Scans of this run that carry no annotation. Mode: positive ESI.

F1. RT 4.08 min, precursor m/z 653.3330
653.335:999 629.260:90 540.234:119 535.642:89 490.236:114 460.545:100 455.243:102 441.015:85 365.435:85 360.176:85 329.178:100 321.138:91 317.108:125 316.151:96 312.249:96 304.165:124 288.180:90 279.177:94 265.114:115 229.121:113 223.159:108 217.125:102 205.126:85 187.108:225 185.164:109 157.130:85 136.078:149 116.074:90

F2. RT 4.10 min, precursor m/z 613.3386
613.338:999 611.280:88 565.710:79 518.565:70 479.222:110 440.201:82 430.240:82 427.253:87 417.133:69 384.220:89 371.264:69 300.149:98 270.148:77 263.132:84 240.139:81 234.132:68 223.183:68 189.083:93 187.105:112 183.158:67 174.060:69 173.126:82 160.122:72 159.077:101 158.083:71 157.157:68 136.073:207 120.080:193

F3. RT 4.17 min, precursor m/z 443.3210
409.663:112 385.172:144 363.095:167 326.241:107 324.685:115 270.118:120 229.153:543 227.174:828 226.110:155 225.055:132 217.153:166 214.157:182 213.157:464 211.119:114 210.115:135 200.182:199 199.180:999 199.112:150 187.138:140 185.165:552 183.147:165 183.110:135 159.088:120 156.084:120 136.076:219 129.103:215 120.081:294 115.101:107

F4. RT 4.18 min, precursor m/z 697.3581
697.356:999 695.256:32 543.598:26 536.060:28 510.395:31 494.228:26 487.697:47 468.169:37 444.712:29 439.525:30 438.130:32 401.148:34 400.221:41 380.160:38 369.212:28 362.080:26 357.668:26 321.126:37 301.076:29 289.125:27 284.121:31 229.159:33 215.138:28 197.132:30 170.058:26 142.033:28 109.091:26 68.001:28

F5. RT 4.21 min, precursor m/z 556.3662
470.200:85 449.208:76 404.273:69 355.185:62 342.185:76 340.257:72 319.054:63 312.182:82 285.123:71 278.198:89 240.142:65 233.154:77 230.154:80 229.156:124 229.047:61 227.173:672 218.122:167 217.117:999 215.138:119 207.114:106 200.184:104 200.137:78 199.177:588 187.104:144 136.077:107 129.102:74 120.084:76 104.053:99

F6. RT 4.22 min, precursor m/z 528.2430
511.167:182 418.155:187 364.168:187 357.183:305 357.149:201 354.910:180 349.185:187 318.156:234 313.356:194 308.963:211 306.143:431 300.156:199 285.128:215 263.130:308 262.114:275 248.144:189 236.144:237 229.153:490 215.135:196 211.112:277 205.095:525 187.104:272 177.102:999 164.075:185 159.076:542 130.105:201 120.080:651 119.049:241

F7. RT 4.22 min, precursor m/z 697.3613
697.359:999 695.436:122 624.820:119 557.054:138 544.598:117 457.246:204 448.509:116 440.234:116 377.213:135 357.671:114 347.155:128 338.149:114 321.146:180 314.229:116 286.141:119 267.141:119 243.094:131 235.954:120 235.079:117 233.959:128 229.151:161 219.092:119 215.137:117 214.151:141 214.116:152 194.046:119 182.081:128 169.100:157

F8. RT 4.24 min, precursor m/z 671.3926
547.268:216 457.890:154 457.261:186 421.241:156 405.176:239 360.139:198 356.215:184 348.160:182 347.153:269 341.208:200 316.179:180 314.139:225 312.164:188 247.107:233 245.084:168 243.135:461 228.130:164 227.105:216 215.139:999 203.140:154 188.070:162 162.918:150 159.090:182 156.140:150 136.076:233 129.100:200 120.083:196 112.078:150

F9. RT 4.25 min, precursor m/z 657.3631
657.359:999 655.242:143 627.211:154 564.207:130 535.355:125 444.783:115 444.200:147 424.208:138 390.017:121 359.131:121 358.438:116 348.163:135 347.155:138 285.190:115 240.082:121 232.135:136 230.128:118 227.175:143 218.079:169 214.072:132 196.095:176 178.085:124 165.038:127 163.080:115 137.022:119 136.075:163 127.081:116 110.100:113

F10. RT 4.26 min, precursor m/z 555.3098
541.240:135 537.275:84 452.102:78 409.086:88 395.154:101 360.141:97 355.154:109 323.217:84 303.175:116 284.122:102 269.047:94 230.156:98 229.153:999 227.177:221 227.105:188 217.116:254 215.135:136 212.095:89 200.183:87 199.180:240 199.109:105 195.114:80 183.148:165 164.071:87 155.077:132 136.073:171 129.102:211 120.080:111

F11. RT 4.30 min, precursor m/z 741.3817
741.381:999 726.662:38 726.496:40 590.149:45 583.188:33 532.130:33 514.763:33 511.719:39 468.163:34 441.146:33 422.143:35 417.065:38 375.070:49 346.067:34 343.163:47 318.175:37 303.169:34 293.160:51 217.120:57 215.135:42 207.113:50 201.128:34 187.114:50 184.065:38 173.213:35 168.093:41 136.074:54 129.105:50

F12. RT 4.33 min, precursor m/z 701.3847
701.388:999 686.202:54 667.297:45 595.240:49 568.643:48 560.305:46 471.282:56 457.271:62 452.191:45 440.048:49 413.217:48 363.112:51 329.133:46 280.173:46 274.134:47 267.135:45 263.126:46 250.153:53 247.136:53 245.109:55 239.149:56 229.155:46 216.144:63 215.106:57 207.123:45 196.155:51 187.106:57 120.079:63

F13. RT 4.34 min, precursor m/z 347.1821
347.184:128 255.136:64 251.141:75 251.108:48 249.122:52 239.106:71 225.122:54 207.118:64 199.105:57 199.076:52 197.095:49 195.075:71 175.060:56 173.130:59 171.079:55 169.098:48 161.060:188 159.113:55 157.098:54 148.046:91 147.043:999 145.100:50 139.037:54 136.070:56 135.078:66 131.051:71 123.046:54 109.099:53

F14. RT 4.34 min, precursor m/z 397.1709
397.173:105 353.173:50 352.170:190 351.167:999 218.114:35 191.087:96 190.085:746 180.100:40 178.135:32 165.074:42 164.069:187 162.090:55 146.095:56 144.078:56 131.071:45 130.064:55 123.042:34 120.079:32 119.067:32 118.065:205 117.069:34

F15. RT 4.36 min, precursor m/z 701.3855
701.386:999 699.161:132 666.803:151 626.019:129 541.126:147 433.099:132 402.252:151 400.038:137 397.656:129 353.100:163 342.149:161 301.136:129 251.126:165 243.177:125 243.133:132 242.146:243 229.159:302 227.174:140 213.164:149 206.902:132 189.079:127 185.087:168 183.116:140 171.114:132 169.071:130 167.086:130 157.097:125 136.073:176

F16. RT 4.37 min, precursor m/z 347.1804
317.028:159 295.099:160 288.090:140 271.183:135 267.131:159 265.128:218 253.081:240 247.098:120 245.065:132 242.111:122 237.125:175 234.030:123 209.089:130 207.002:138 197.103:132 180.095:118 161.056:461 160.979:140 160.078:199 150.088:174 148.044:143 147.043:999 137.066:241 133.100:138 123.043:294 121.063:127 91.056:152 79.088:120

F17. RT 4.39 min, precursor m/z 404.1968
404.199:999 402.289:105 402.209:130 401.689:157 383.284:112 374.032:97 343.100:118 327.159:168 301.077:118 285.982:97 275.072:100 263.074:97 260.113:108 238.037:101 234.069:97 230.120:140 227.050:119 222.914:105 202.084:158 177.135:104 175.120:119 171.113:153 157.024:121 143.119:154 137.058:114 130.065:191 129.102:139 120.081:100

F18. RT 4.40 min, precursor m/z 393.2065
391.193:289 377.166:184 369.216:166 351.163:999 349.175:258 347.158:488 329.174:426 327.188:208 310.003:201 307.152:267 286.113:179 271.118:170 267.134:175 258.002:166 256.118:234 240.078:186 233.072:245 220.098:181 217.092:170 190.085:640 164.067:459 162.055:256 149.021:205 131.050:212 121.085:177 120.080:579 118.065:275 99.044:256

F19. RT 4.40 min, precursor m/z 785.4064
785.405:999 737.491:30 636.081:31 575.235:33 566.615:33 557.750:32 547.189:37 544.669:31 544.205:31 531.469:34 512.037:32 481.083:34 470.151:32 454.767:34 405.204:45 402.241:30 370.075:29 345.070:31 303.084:31 298.215:33 269.102:29 228.144:32 226.080:35 217.136:32 207.162:31 203.080:38 190.089:30 185.166:32

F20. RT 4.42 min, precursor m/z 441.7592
430.256:269 410.250:439 383.261:267 382.195:284 373.160:235 371.189:231 314.696:255 313.688:591 273.144:215 240.156:379 230.154:220 229.152:999 217.128:208 207.118:215 199.121:240 196.146:246 188.058:246 183.149:264 180.071:226 172.109:224 169.131:320 157.107:222 138.056:271 136.076:399 129.100:242 127.083:211 120.079:535 112.086:260

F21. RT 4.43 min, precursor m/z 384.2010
384.196:839 382.205:417 354.099:343 280.106:330 260.147:461 245.062:409 243.127:443 240.122:999 231.045:352 227.054:513 217.048:326 208.093:582 194.100:348 180.098:517 177.109:587 169.134:365 166.085:500 164.073:409 161.058:656 155.092:339 148.069:474 146.047:352 142.027:326 140.105:330 126.092:339 124.945:343 120.079:604 110.099:543

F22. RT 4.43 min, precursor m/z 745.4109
745.411:999 742.382:87 740.582:53 715.137:55 652.330:53 610.397:59 601.472:59 600.332:60 520.234:54 516.244:59 473.713:54 472.675:55 461.133:56 457.165:79 449.812:63 439.276:57 437.071:54 420.126:55 399.099:59 384.955:54 374.180:66 279.174:66 272.090:52 229.154:81 221.007:54 214.170:55 187.101:60 161.987:54

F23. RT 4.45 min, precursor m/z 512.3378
510.225:135 380.192:81 372.116:100 338.165:87 329.151:143 328.219:100 322.126:105 304.133:86 293.096:83 253.048:108 252.128:112 244.104:82 236.288:88 234.139:88 229.156:341 220.106:132 216.142:234 215.136:999 213.106:86 199.180:153 185.164:163 185.125:307 169.128:129 157.132:476 151.037:106 136.075:146 130.063:100 120.080:212

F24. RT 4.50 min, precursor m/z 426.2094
426.208:999 424.197:83 423.689:108 371.215:64 346.250:61 336.117:65 330.170:62 327.201:66 323.119:61 305.159:68 284.098:66 283.331:67 281.157:80 270.185:61 266.116:70 260.144:68 248.070:61 245.067:80 223.071:82 212.125:69 210.109:335 197.169:83 180.100:70 173.125:90 136.075:115 133.085:87 120.079:64 110.074:80

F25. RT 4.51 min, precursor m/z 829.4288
829.427:999 813.315:66 751.771:65 668.084:61 660.150:66 543.518:68 531.710:61 489.190:57 482.229:59 479.113:57 466.677:56 461.676:70 449.090:59 441.695:71 411.116:60 362.171:62 357.214:60 342.164:71 304.157:59 287.142:59 241.063:57 228.089:58 211.094:70 206.073:58 196.093:66 152.047:59 141.075:76 74.993:59

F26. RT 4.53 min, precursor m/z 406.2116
406.213:999 382.695:171 367.166:168 362.140:263 348.695:185 344.109:171 328.226:279 300.135:194 297.117:270 292.168:235 279.068:173 253.151:221 233.095:196 228.116:173 219.098:291 207.062:196 194.101:258 189.041:168 180.098:256 154.012:173 144.071:173 136.075:256 126.089:275 120.086:249 109.104:321 107.063:178 99.047:173 93.069:203

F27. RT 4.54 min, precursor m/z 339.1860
289.144:46 238.045:30 232.172:33 183.081:38 182.077:191 171.105:30 165.073:118 164.068:999 156.100:32 150.053:60 138.112:37 136.075:497 124.075:67 122.058:41 120.079:38

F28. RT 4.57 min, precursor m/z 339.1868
239.042:32 182.077:192 165.073:137 164.068:999 152.070:31 136.074:475

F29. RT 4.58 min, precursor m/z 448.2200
448.221:999 445.714:56 445.214:67 437.235:57 436.225:50 419.216:55 391.200:73 331.218:62 330.141:55 288.058:53 287.053:76 264.157:50 233.163:60 221.038:60 219.110:60 202.089:50 201.119:49 191.120:55 180.097:56 174.066:52 173.125:65 157.139:67 144.071:52 141.065:53 137.057:56 136.070:102 123.048:57 120.079:161

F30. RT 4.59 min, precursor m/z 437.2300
437.227:468 435.219:849 419.214:604 404.201:404 394.250:404 393.199:667 391.186:359 349.176:368 347.162:540 343.101:372 332.137:409 326.011:372 305.156:454 259.116:999 244.031:377 206.079:363 201.118:450 193.045:390 186.091:404 180.099:409 177.108:767 170.030:354 144.078:468 136.073:808 133.084:967 130.061:608 129.100:459 104.052:468

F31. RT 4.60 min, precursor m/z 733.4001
730.414:166 677.754:148 553.175:143 526.031:148 501.269:146 412.134:141 379.063:169 378.195:415 374.128:154 371.179:145 363.150:200 357.171:152 356.214:447 340.165:139 311.066:177 285.080:209 264.144:154 258.148:177 249.152:146 244.126:230 243.132:601 229.148:242 228.130:139 216.135:230 215.135:999 159.086:236 157.053:146 46.963:156

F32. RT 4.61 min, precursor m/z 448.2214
448.217:999 446.251:126 445.718:182 424.777:137 423.702:120 394.662:134 356.185:115 331.209:121 321.120:132 304.146:143 295.153:129 287.052:142 283.016:146 277.090:120 265.146:138 255.090:121 249.056:124 221.103:131 205.046:140 189.037:146 182.116:131 180.097:167 173.125:230 171.105:118 170.057:184 137.059:194 129.099:151 120.081:187

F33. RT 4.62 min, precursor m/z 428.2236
428.221:999 425.719:398 385.164:300 356.167:362 349.125:319 313.074:355 305.725:329 252.156:290 233.063:427 223.156:308 223.113:300 210.109:366 209.091:373 187.111:337 185.128:594 182.180:293 180.098:369 169.090:304 157.133:680 155.071:304 147.040:373 145.099:282 144.080:304 136.079:326 136.073:351 129.104:366 120.078:449 110.070:413

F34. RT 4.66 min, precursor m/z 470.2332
470.232:999 468.227:57 467.732:115 467.220:126 437.231:83 435.218:121 393.206:100 391.179:74 381.155:72 370.127:59 361.172:76 300.803:59 285.118:79 272.122:57 243.982:56 229.115:66 211.139:67 210.106:123 201.119:80 197.828:58 195.151:74 185.132:56 163.991:57 159.063:62 152.076:66 146.056:94 136.076:99 133.088:68

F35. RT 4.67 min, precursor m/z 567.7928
567.793:999 565.278:369 564.791:278 564.273:292 478.229:317 411.176:376 352.070:282 295.118:317 280.140:362 279.130:484 277.132:292 267.071:379 265.111:310 235.108:407 228.128:334 227.141:306 217.104:296 207.111:376 205.097:341 185.082:296 173.128:369 166.054:310 137.077:324 136.076:658 126.089:355 123.043:334 120.077:539 95.047:282

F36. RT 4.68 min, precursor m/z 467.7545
447.321:323 445.712:304 437.230:319 435.217:500 419.218:304 379.153:293 375.187:312 365.140:342 359.158:293 348.153:304 339.179:398 326.154:300 320.081:315 291.167:368 279.061:342 278.096:342 252.129:469 231.110:368 223.103:409 211.117:308 207.057:315 182.079:413 167.052:300 156.073:293 155.069:488 136.076:334 120.078:999 111.044:443

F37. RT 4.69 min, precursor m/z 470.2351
470.235:999 467.227:162 419.220:120 378.141:103 377.132:138 375.188:137 347.138:113 329.137:109 304.149:125 291.160:179 287.139:155 282.081:100 271.116:144 257.047:100 233.075:120 229.152:127 226.151:119 215.140:112 198.092:148 177.111:172 174.071:117 165.052:104 159.091:175 156.073:118 149.081:109 143.118:127 129.101:142 120.080:145

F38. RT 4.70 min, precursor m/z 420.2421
420.243:999 374.237:173 321.172:188 313.197:170 303.168:182 295.161:737 294.149:169 293.141:138 277.149:435 269.078:192 256.046:140 255.116:147 251.176:200 250.158:140 249.156:695 235.138:133 215.140:156 196.095:163 194.102:396 194.024:150 180.097:256 173.126:175 168.099:651 160.072:226 150.087:134 134.095:165 132.096:195 120.076:176

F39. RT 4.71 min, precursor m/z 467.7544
466.212:560 454.240:618 451.145:647 419.220:719 389.181:589 375.211:604 235.125:575 229.153:554 228.137:546 223.074:639 213.013:546 212.113:618 188.074:647 187.080:625 180.097:546 177.106:747 171.114:575 169.070:554 159.093:539 156.076:560 155.083:668 153.078:611 144.075:855 133.060:683 126.090:999 123.059:560 120.080:913 86.098:525

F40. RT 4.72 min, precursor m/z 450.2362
450.235:999 448.170:129 364.706:123 349.182:150 313.202:239 305.128:123 298.110:158 297.994:126 297.089:126 290.122:162 275.137:136 249.182:131 229.148:142 219.147:273 218.082:134 210.113:192 205.095:131 197.113:121 188.999:141 188.069:236 180.072:150 173.129:152 164.797:131 164.068:131 159.091:158 137.026:131 136.074:196 120.080:417

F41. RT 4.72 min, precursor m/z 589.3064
589.303:999 586.796:209 586.297:247 575.186:82 524.210:75 360.139:85 352.145:85 349.174:127 329.119:77 328.216:96 323.128:72 305.146:77 283.127:84 263.134:91 261.128:90 243.120:85 229.151:105 227.172:74 217.107:95 213.132:74 207.056:91 199.177:145 171.113:82 137.059:91 136.076:90 133.085:103 120.079:92 110.073:104

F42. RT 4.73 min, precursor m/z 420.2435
420.242:999 395.136:134 374.258:167 321.179:125 296.163:159 295.162:717 294.154:204 279.154:179 278.155:128 277.155:402 254.149:120 250.157:219 249.156:741 235.138:149 220.024:155 219.113:117 194.102:641 193.093:115 181.107:120 180.096:215 168.099:664 160.071:116 150.090:182 138.091:218 132.081:121 129.100:125 120.084:130 108.080:294

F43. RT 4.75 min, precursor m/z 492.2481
492.248:999 489.741:43 489.239:62 481.253:34 479.228:63 463.248:45 435.205:35 419.232:36 399.205:35 339.159:43 333.084:39 331.229:47 328.167:47 316.142:43 297.106:41 291.160:45 267.128:36 229.150:85 201.101:42 187.140:35 183.141:42 182.075:40 180.099:35 169.135:42 133.097:42 121.084:34 120.083:42 111.042:39

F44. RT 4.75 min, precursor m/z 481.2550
479.233:831 463.246:579 431.258:959 413.253:605 394.198:486 391.185:650 375.196:840 365.165:539 347.158:597 326.202:477 324.170:500 305.157:707 303.140:526 267.182:500 223.100:504 199.092:561 197.119:486 177.111:526 166.084:477 164.073:513 159.091:592 155.066:539 144.079:831 136.074:734 133.085:999 120.081:703 100.050:473 99.045:699

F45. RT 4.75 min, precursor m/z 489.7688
479.235:465 472.333:755 437.222:705 393.200:483 374.165:419 349.182:437 331.217:414 331.170:400 311.175:488 303.166:492 277.095:511 251.075:571 233.158:492 233.061:492 229.147:999 227.099:594 199.109:414 182.083:400 180.099:916 177.109:456 159.086:474 155.066:424 144.077:580 136.077:640 133.088:709 129.099:520 111.042:437 99.047:483

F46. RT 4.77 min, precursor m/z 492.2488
492.251:999 490.275:129 489.740:162 489.241:153 472.341:178 404.242:134 368.173:156 363.367:124 355.210:143 349.179:157 313.201:123 305.150:138 296.195:127 263.135:253 262.094:137 249.095:156 243.126:170 242.128:146 229.146:126 204.862:123 193.104:198 187.104:159 160.050:123 136.077:132 132.117:138 120.081:162 110.069:160 99.042:148

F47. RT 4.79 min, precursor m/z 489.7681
453.201:306 437.224:422 375.175:395 373.082:306 342.050:306 315.089:325 306.116:302 289.133:298 263.133:705 256.102:298 252.059:403 242.150:414 233.161:863 230.156:333 229.150:999 227.187:318 225.121:364 217.119:333 199.178:407 187.143:453 182.077:349 177.107:472 166.076:500 144.076:430 136.072:407 124.082:333 120.080:658 95.090:349

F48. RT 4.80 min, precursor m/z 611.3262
611.321:999 609.328:121 608.817:275 608.313:258 487.257:104 486.253:189 485.257:78 484.233:66 481.246:66 472.257:68 471.260:114 470.259:246 466.226:107 437.231:67 393.205:143 346.181:97 345.174:318 344.166:231 343.160:227 263.135:114 261.125:66 199.093:101 197.126:77 180.099:90 177.110:92 173.079:66 144.078:78 129.104:70

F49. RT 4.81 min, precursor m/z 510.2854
439.211:253 384.226:250 351.162:241 331.227:270 316.153:435 297.137:247 279.172:238 279.105:267 235.105:438 230.151:447 229.152:626 229.116:543 217.165:256 216.130:999 207.111:702 201.123:526 198.122:311 183.151:267 173.127:332 171.109:300 156.099:238 153.096:229 147.043:235 144.078:359 136.069:356 129.101:432 120.080:808 103.050:285

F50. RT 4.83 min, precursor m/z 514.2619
514.261:999 511.249:85 486.267:52 481.254:49 473.228:56 467.138:52 463.247:55 435.218:58 428.449:49 420.177:48 410.110:74 405.148:50 393.207:62 391.204:88 378.006:48 349.175:56 333.111:48 303.140:55 243.162:68 229.156:82 225.160:65 196.106:133 195.112:56 193.992:76 143.119:72 136.077:53 120.082:97 99.046:67

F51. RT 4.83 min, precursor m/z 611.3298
611.331:999 609.229:48 608.810:47 608.312:49 507.557:49 488.254:62 487.261:208 486.254:358 472.259:48 471.263:135 470.260:619 437.220:79 393.195:46 346.178:156 345.176:644 344.173:52 343.157:78 261.127:66 186.087:48 180.097:46 177.109:55 142.081:62 136.074:46 133.101:58 133.084:157 126.088:55 124.076:53 111.045:75

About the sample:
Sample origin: Homo sapiens
Acquired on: maXis
Study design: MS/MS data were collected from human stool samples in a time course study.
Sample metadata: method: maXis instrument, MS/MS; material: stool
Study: Human Stool Study from Human Stool
